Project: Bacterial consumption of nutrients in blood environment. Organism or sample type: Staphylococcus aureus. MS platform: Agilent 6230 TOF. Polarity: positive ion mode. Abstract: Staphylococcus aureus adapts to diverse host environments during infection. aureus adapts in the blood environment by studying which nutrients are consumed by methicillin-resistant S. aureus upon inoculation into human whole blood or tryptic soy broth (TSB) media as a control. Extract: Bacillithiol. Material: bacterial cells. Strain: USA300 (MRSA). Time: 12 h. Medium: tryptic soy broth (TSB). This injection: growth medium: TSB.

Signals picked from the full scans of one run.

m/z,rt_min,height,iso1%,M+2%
217.195,2.40,7.9e3,-,-
71.050,2.40,7.6e3,-,-
412.177,2.40,7.2e3,-,-
83.060,2.40,7.2e3,-,-
531.216,2.40,7.1e3,-,-
307.170,2.40,6.1e3,-,-
538.516,2.42,1.9e4,-,-
170.154,2.42,9.9e3,-,-
227.110,2.42,9.4e3,-,-
297.293,2.42,7.0e3,-,-
467.239,2.42,6.6e3,-,-
760.492,2.42,6.6e3,-,-
539.233,2.42,6.5e3,-,-
328.139,2.44,1.5e4,-,-
100.039,2.44,1.4e4,-,-
204.104,2.44,1.3e4,-,-
327.127,2.44,1.3e4,-,-
843.424,2.44,1.1e4,-,-
824.223,2.44,1.0e4,-,-
167.093,2.44,9.8e3,-,-
458.373,2.44,7.7e3,-,-
808.509,2.44,7.1e3,-,-
219.156,2.44,5.7e3,-,-
73.066,2.45,2.8e4,-,-
494.198,2.45,1.4e4,-,-
280.168,2.45,7.5e3,-,-
194.073,2.45,7.2e3,-,-
152.073,2.45,6.3e3,-,-
495.214,2.45,6.1e3,-,-
340.231,2.47,2.4e4,-,-
455.176,2.47,1.5e4,-,-
518.352,2.47,1.2e4,-,-
176.139,2.47,9.9e3,-,-
660.315,2.47,9.1e3,-,-
310.317,2.47,8.7e3,-,-
459.316,2.47,5.9e3,-,-
537.514,2.49,4.4e4,-,-
399.250,2.49,1.7e4,-,-
411.163,2.49,1.4e4,-,-
310.121,2.49,1.1e4,-,-
403.218,2.49,6.5e3,-,-
562.264,2.49,5.7e3,-,-
148.130,2.50,3.7e4,-,-
216.200,2.50,3.6e4,-,-
133.120,2.50,3.5e4,-,-
163.129,2.50,2.7e4,-,-
387.146,2.50,2.3e4,25,-
284.301,2.50,1.9e4,-,-
771.153,2.50,1.2e4,-,-
258.103,2.50,1.0e4,-,-
753.473,2.50,7.5e3,-,-
127.084,2.50,6.5e3,-,-
488.353,2.50,5.7e3,-,-
664.460,2.52,1.1e4,-,-
305.249,2.52,7.4e3,-,-
332.112,2.52,6.5e3,-,-
129.059,2.54,1.1e4,-,-
280.173,2.54,8.4e3,-,-
611.632,2.54,5.7e3,-,-
767.484,2.55,1.1e4,48,-
179.164,2.55,1.0e4,-,-
93.091,2.55,1.0e4,-,-
410.206,2.55,9.4e3,-,-
325.328,2.55,7.1e3,-,-
519.356,2.55,6.9e3,-,-
553.515,2.55,6.7e3,-,-
339.139,2.55,6.5e3,-,-
189.120,2.55,6.2e3,-,-
236.119,2.57,3.1e4,-,-
116.108,2.57,3.0e4,-,-
125.089,2.57,1.5e4,-,-
400.317,2.57,1.0e4,-,-
323.072,2.57,9.7e3,-,-
641.377,2.57,7.4e3,-,-
465.259,2.57,7.3e3,-,-
299.128,2.57,7.3e3,-,-
297.292,2.57,7.1e3,-,-
413.220,2.57,6.9e3,-,-
536.216,2.57,6.6e3,-,-
521.417,2.57,6.1e3,-,-
225.114,2.59,1.7e4,-,-
521.340,2.59,1.3e4,-,-
709.504,2.59,8.9e3,-,-
284.174,2.59,8.3e3,-,-
136.128,2.59,7.9e3,-,-
259.194,2.59,7.6e3,-,-
332.107,2.59,6.0e3,-,-
369.016,2.59,5.8e3,-,-
260.172,2.59,5.7e3,-,-
167.084,2.60,3.4e4,-,-
713.094,2.60,3.3e4,-,-
149.116,2.60,2.4e4,-,-
145.100,2.60,1.8e4,-,-
257.122,2.60,1.6e4,-,-
449.196,2.60,9.9e3,-,-
473.116,2.60,9.4e3,-,-
257.170,2.60,9.4e3,-,-
341.247,2.60,8.4e3,-,-
230.131,2.60,5.8e3,-,-
208.111,2.60,5.7e3,-,-
471.162,2.62,3.5e4,-,-
360.136,2.62,1.3e4,-,-
476.327,2.62,9.9e3,-,-
437.233,2.62,8.6e3,-,-
510.210,2.62,7.2e3,-,-
524.383,2.62,6.3e3,-,-
325.051,2.64,2.3e4,-,-
228.195,2.64,1.9e4,-,-
723.515,2.64,1.3e4,-,-
212.109,2.64,1.1e4,-,-
174.150,2.64,1.0e4,-,-
420.159,2.64,9.3e3,-,-
307.198,2.64,9.1e3,-,-
472.175,2.64,8.7e3,-,-
466.334,2.64,7.0e3,-,-
300.271,2.65,5.0e4,19,-
552.512,2.65,2.9e4,-,-
463.331,2.65,2.0e4,-,-
297.108,2.65,1.7e4,-,-
464.355,2.65,1.6e4,-,-
271.144,2.65,1.3e4,-,-
290.190,2.65,1.2e4,-,-
356.328,2.65,1.0e4,-,-
441.345,2.65,5.6e3,-,-
293.130,2.67,3.5e4,-,-
458.384,2.67,7.8e3,-,-
525.234,2.67,7.7e3,-,-
381.139,2.67,5.7e3,-,-
533.365,2.69,7.5e3,-,-
258.114,2.69,7.2e3,-,-
358.228,2.69,5.8e3,-,-
300.112,2.70,3.0e4,-,-
503.192,2.70,2.5e4,-,-
537.388,2.70,1.1e4,-,-
311.127,2.70,1.0e4,-,-
533.390,2.70,7.8e3,-,-
518.254,2.70,5.7e3,-,-
300.207,2.72,1.6e4,-,-
521.204,2.72,1.5e4,-,-
253.159,2.72,9.9e3,-,-
511.210,2.72,9.7e3,-,-
310.205,2.72,9.0e3,-,-
466.354,2.72,6.4e3,-,-
166.103,2.72,6.0e3,-,-
306.165,2.74,2.9e4,-,-
443.177,2.74,9.0e3,-,-
747.509,2.74,7.7e3,-,-
483.256,2.74,6.9e3,-,-
436.215,2.74,6.3e3,-,-
437.295,2.74,6.3e3,-,-
381.200,2.74,6.1e3,-,-
137.064,2.75,3.7e4,-,-
590.104,2.75,1.4e4,-,-
280.158,2.75,9.2e3,-,-
504.187,2.75,8.5e3,-,-
431.249,2.75,7.8e3,-,-
226.124,2.75,6.0e3,-,-
200.197,2.75,6.0e3,-,-
1047.545,2.75,5.7e3,-,-
597.319,2.75,5.5e3,-,-
186.081,2.77,1.8e4,-,-
120.048,2.77,1.6e4,-,-
325.155,2.79,3.8e4,18,-
731.486,2.79,3.7e4,42,-
523.135,2.79,3.6e4,19,33
261.127,2.79,2.4e4,-,-
568.121,2.79,1.8e4,-,-
988.569,2.79,1.7e4,51,-
303.136,2.79,1.7e4,-,-
581.092,2.79,1.4e4,-,-
583.090,2.79,9.7e3,-,-
974.555,2.79,9.1e3,56,-
411.172,2.79,8.3e3,-,-
542.257,2.79,7.8e3,-,-
906.527,2.79,7.8e3,-,-
482.189,2.79,7.7e3,-,-
469.200,2.79,7.3e3,-,-
479.298,2.79,6.9e3,-,-
639.051,2.79,6.5e3,-,-
780.607,2.79,6.4e3,-,-
281.154,2.79,6.4e3,-,-
319.142,2.79,6.3e3,-,-
302.045,2.80,2.4e4,-,-
298.121,2.80,9.8e3,-,-
304.042,2.80,9.0e3,-,-
740.546,2.82,1.8e4,48,-
151.125,2.82,8.4e3,-,-
451.212,2.82,5.9e3,-,-
641.047,2.82,5.5e3,-,-
479.197,2.84,1.8e4,25,-
529.222,2.84,9.5e3,-,-
297.295,2.84,5.9e3,-,-
307.170,2.85,6.1e3,-,-
408.313,2.85,5.8e3,-,-
323.143,2.87,1.5e4,-,-
565.557,2.87,1.2e4,-,-
226.187,2.87,6.3e3,-,-
431.238,2.87,5.8e3,-,-
346.062,2.89,1.7e4,-,-
400.310,2.89,1.1e4,-,-
244.196,2.89,7.7e3,-,-
305.248,2.89,5.7e3,-,-
182.130,2.90,1.3e4,-,-
391.293,2.90,6.0e3,-,-
78.055,2.90,5.7e3,-,-
382.143,2.92,1.7e4,-,-
245.118,2.92,1.5e4,-,-
371.228,2.92,7.1e3,-,-
166.104,2.92,5.7e3,-,-
565.551,2.94,1.2e4,-,-
212.110,2.94,7.1e3,-,-
185.164,2.94,5.9e3,-,-
1090.425,2.95,8.6e3,-,-
520.348,2.95,8.2e3,-,-
749.297,2.97,2.3e4,-,-
364.132,2.97,9.6e3,-,-
98.060,2.99,2.5e4,-,-
306.088,2.99,2.1e4,-,-
372.199,2.99,2.0e4,-,-
347.115,2.99,1.2e4,-,-
359.999,2.99,8.0e3,-,-
793.321,3.00,3.3e4,-,-
881.371,3.00,2.7e4,-,-
423.234,3.00,1.3e4,-,-
565.372,3.00,1.2e4,-,-
441.234,3.00,7.5e3,-,-
541.316,3.00,7.0e3,-,-
839.352,3.00,6.3e3,-,-
472.346,3.00,6.1e3,-,-
381.137,3.00,6.0e3,-,-
594.236,3.00,5.8e3,-,-
506.205,3.02,3.8e4,-,-
837.346,3.02,3.1e4,-,-
426.218,3.02,1.1e4,-,-
447.103,3.02,9.8e3,-,-
483.263,3.02,9.3e3,-,-
451.310,3.02,9.1e3,-,-
280.145,3.02,8.4e3,-,-
679.444,3.02,8.2e3,-,-
403.212,3.02,7.2e3,-,-
508.238,3.02,6.2e3,-,-
651.412,3.02,5.9e3,-,-
327.213,3.02,5.6e3,-,-
597.328,3.02,5.5e3,-,-
297.065,3.04,4.8e4,15,17
471.190,3.04,4.8e4,33,12
537.540,3.04,4.2e4,42,-
295.145,3.04,4.0e4,-,-
581.354,3.04,3.5e4,39,-
182.112,3.04,3.5e4,-,-
845.565,3.04,3.2e4,50,-
296.145,3.04,2.0e4,-,-
410.198,3.04,1.5e4,-,-
831.551,3.04,1.4e4,44,-
589.283,3.04,1.2e4,-,-
385.352,3.04,1.1e4,-,-
337.149,3.04,1.1e4,-,-
859.581,3.04,1.0e4,52,-
761.373,3.04,9.8e3,-,-
483.269,3.04,9.4e3,-,-
327.120,3.04,9.1e3,-,-
583.300,3.04,8.4e3,-,-
264.200,3.04,7.6e3,-,-
361.164,3.04,7.3e3,-,-
527.856,3.04,6.4e3,-,-
588.553,3.04,6.3e3,-,-
57.070,3.04,6.0e3,-,-
447.174,3.04,6.0e3,-,-
805.399,3.04,5.8e3,-,-
407.340,3.04,5.7e3,-,-
879.285,3.04,5.7e3,-,-
785.504,3.05,3.8e4,50,-
278.218,3.05,2.3e4,-,-
354.132,3.05,2.3e4,-,-
125.086,3.05,2.1e4,-,-
507.223,3.05,1.9e4,-,-
925.398,3.05,1.8e4,58,-
399.246,3.05,1.8e4,-,-
565.565,3.05,1.8e4,45,-
362.247,3.05,1.7e4,-,-
273.168,3.05,1.6e4,-,-
411.189,3.05,1.3e4,-,-
166.098,3.05,1.2e4,-,-
750.301,3.05,1.2e4,-,-
320.203,3.05,8.7e3,-,-
313.239,3.05,8.0e3,-,-
479.289,3.05,8.0e3,-,-
402.189,3.05,7.5e3,-,-
425.203,3.05,6.9e3,-,-
787.522,3.05,6.6e3,-,-
562.263,3.05,6.2e3,-,-
358.218,3.05,5.9e3,-,-
882.375,3.07,1.5e4,-,-
344.233,3.07,1.5e4,-,-
381.223,3.07,9.6e3,-,-
334.217,3.07,9.0e3,-,-
369.105,3.07,8.0e3,-,-
611.632,3.07,7.0e3,-,-
348.211,3.07,6.8e3,-,-
795.329,3.07,5.8e3,-,-
532.400,3.09,2.5e4,40,-
341.259,3.09,1.0e4,-,-
1013.448,3.09,6.6e3,-,-
178.132,3.09,6.2e3,-,-
319.247,3.09,5.5e3,-,-
422.232,3.10,4.3e4,-,-
384.354,3.10,3.0e4,-,-
838.351,3.10,1.7e4,-,-
540.324,3.10,1.3e4,-,-
1133.446,3.10,8.6e3,78,-
638.659,3.10,6.5e3,-,-
457.440,3.10,6.4e3,-,-
560.413,3.10,5.9e3,-,-
157.134,3.10,5.7e3,-,-
736.545,3.12,2.9e4,58,-
610.629,3.12,1.8e4,-,-
794.325,3.12,1.6e4,-,-
1001.370,3.12,1.4e4,67,-
1089.421,3.12,1.2e4,-,-
753.470,3.12,7.0e3,-,-
970.426,3.12,6.6e3,-,-
767.485,3.14,1.5e4,-,-
488.361,3.14,6.9e3,-,-
1045.396,3.15,1.4e4,68,-
298.186,3.15,7.3e3,-,-
449.202,3.15,6.2e3,-,-
121.117,3.17,2.8e4,-,-
185.087,3.17,1.5e4,-,-
253.100,3.17,8.8e3,-,-
883.382,3.17,7.3e3,-,-
259.193,3.17,5.8e3,-,-
524.381,3.19,7.1e3,-,-
297.289,3.19,6.0e3,-,-
259.191,3.19,5.9e3,-,-
507.330,3.20,7.4e3,-,-
413.225,3.20,6.1e3,-,-
754.557,3.20,5.5e3,-,-
200.195,3.20,5.5e3,-,-
260.121,3.22,2.4e4,-,-
169.081,3.22,1.1e4,-,-
235.145,3.22,1.1e4,-,-
464.354,3.22,9.8e3,-,-
825.444,3.22,7.2e3,-,-
93.090,3.22,6.2e3,-,-
83.056,3.22,6.0e3,-,-
517.370,3.24,8.9e3,-,-
768.494,3.24,6.8e3,-,-
721.498,3.24,6.1e3,-,-
356.294,3.24,6.1e3,-,-
284.185,3.24,5.8e3,-,-
97.019,3.24,5.6e3,-,-
155.117,3.25,6.5e3,-,-
451.269,3.25,6.4e3,-,-
394.181,3.27,2.9e4,-,-
518.360,3.27,8.6e3,-,-
372.195,3.27,7.6e3,-,-
407.184,3.27,6.9e3,-,-
55.053,3.27,5.6e3,-,-
394.243,3.29,1.1e4,-,-
381.216,3.29,7.9e3,-,-
825.218,3.30,2.0e4,-,-
429.167,3.30,1.0e4,-,-
210.112,3.30,6.5e3,-,-
267.113,3.32,4.4e4,19,-
827.216,3.32,7.0e3,-,-
245.131,3.34,2.0e4,-,-
520.343,3.34,8.7e3,-,-
279.218,3.34,6.5e3,-,-
443.177,3.34,5.5e3,-,-
135.119,3.39,1.2e4,-,-
432.283,3.39,6.4e3,-,-
172.132,3.40,1.5e4,-,-
355.234,3.40,6.9e3,-,-
293.185,3.40,6.0e3,-,-
722.505,3.40,5.8e3,-,-
546.311,3.40,5.8e3,-,-
158.027,3.40,5.6e3,-,-
145.063,3.42,1.3e4,-,-
161.133,3.42,6.5e3,-,-
125.059,3.45,1.2e4,-,-
458.382,3.45,8.9e3,-,-
371.228,3.45,7.8e3,-,-
149.117,3.45,6.4e3,-,-
536.296,3.45,6.1e3,-,-
522.320,3.45,5.5e3,-,-
388.259,3.47,1.4e4,34,-
341.262,3.47,9.8e3,-,-
381.218,3.47,8.4e3,-,-
412.166,3.47,6.7e3,-,-
226.122,3.47,6.1e3,-,-
285.106,3.47,5.9e3,-,-
366.172,3.49,9.3e3,-,-
143.083,3.50,3.7e4,-,-
393.217,3.50,2.4e4,-,-
394.243,3.50,1.0e4,-,-
952.390,3.50,7.2e3,-,-
486.283,3.50,7.1e3,-,-
437.243,3.50,7.0e3,-,-
263.185,3.50,6.5e3,-,-
307.169,3.50,6.3e3,-,-
